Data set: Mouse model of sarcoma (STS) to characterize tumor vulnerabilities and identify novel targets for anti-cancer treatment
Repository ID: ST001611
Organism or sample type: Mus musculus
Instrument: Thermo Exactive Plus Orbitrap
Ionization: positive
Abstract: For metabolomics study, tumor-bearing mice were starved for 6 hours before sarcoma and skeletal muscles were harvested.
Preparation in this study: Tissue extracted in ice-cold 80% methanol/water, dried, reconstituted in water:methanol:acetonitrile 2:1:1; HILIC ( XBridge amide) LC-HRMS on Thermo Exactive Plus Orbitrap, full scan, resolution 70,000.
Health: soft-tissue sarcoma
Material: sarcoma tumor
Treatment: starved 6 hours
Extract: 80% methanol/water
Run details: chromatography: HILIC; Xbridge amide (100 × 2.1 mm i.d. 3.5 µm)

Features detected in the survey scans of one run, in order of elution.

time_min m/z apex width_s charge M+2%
3.65 87.613 3.1e4 19 - -
3.65 242.087 3.1e4 67 - -
3.65 246.145 2.9e4 14 - -
3.65 283.129 2.9e4 18 - -
3.65 362.086 2.7e4 13 - -
3.65 177.040 2.7e4 13 - -
3.65 293.044 2.7e4 9 - -
3.65 294.145 2.6e4 19 - -
3.65 92.508 2.1e4 13 - -
3.68 86.727 1.3e5 21 - -
3.68 689.559 1.3e5 18 1 12
3.68 704.524 1.3e5 23 1 -
3.68 84.061 4.6e4 6 - -
3.68 742.538 3.8e4 23 1 -
3.68 608.466 3.6e4 20 - -
3.68 738.507 3.4e4 37 - -
3.68 202.155 3.1e4 22 - -
3.68 697.365 3.0e4 35 - -
3.68 678.507 2.4e4 22 - -
3.70 358.259 1.6e5 11 1 -
3.70 166.050 3.5e4 36 - -
3.70 86.726 3.3e4 22 - -
3.70 237.124 3.3e4 15 - -
3.70 295.096 3.0e4 15 - -
3.70 437.165 2.6e4 15 - -
3.70 868.525 2.4e4 24 - -
3.70 115.050 2.4e4 21 - -
3.72 92.285 2.6e5 13 - -
3.72 89.730 4.5e4 8 - -
3.72 133.061 2.7e4 17 - -
3.74 210.115 4.2e4 13 - -
3.76 384.290 2.2e5 8 1 -
3.76 339.232 9.8e4 9 1 -
3.76 376.218 2.2e4 26 - -
3.78 302.197 1.4e5 17 1 -
3.78 84.061 1.2e5 8 - -
3.78 429.240 1.1e5 24 1 -
3.78 286.201 9.9e4 19 1 -
3.78 221.163 9.1e4 64 1 -
3.78 78.174 4.9e4 6 - -
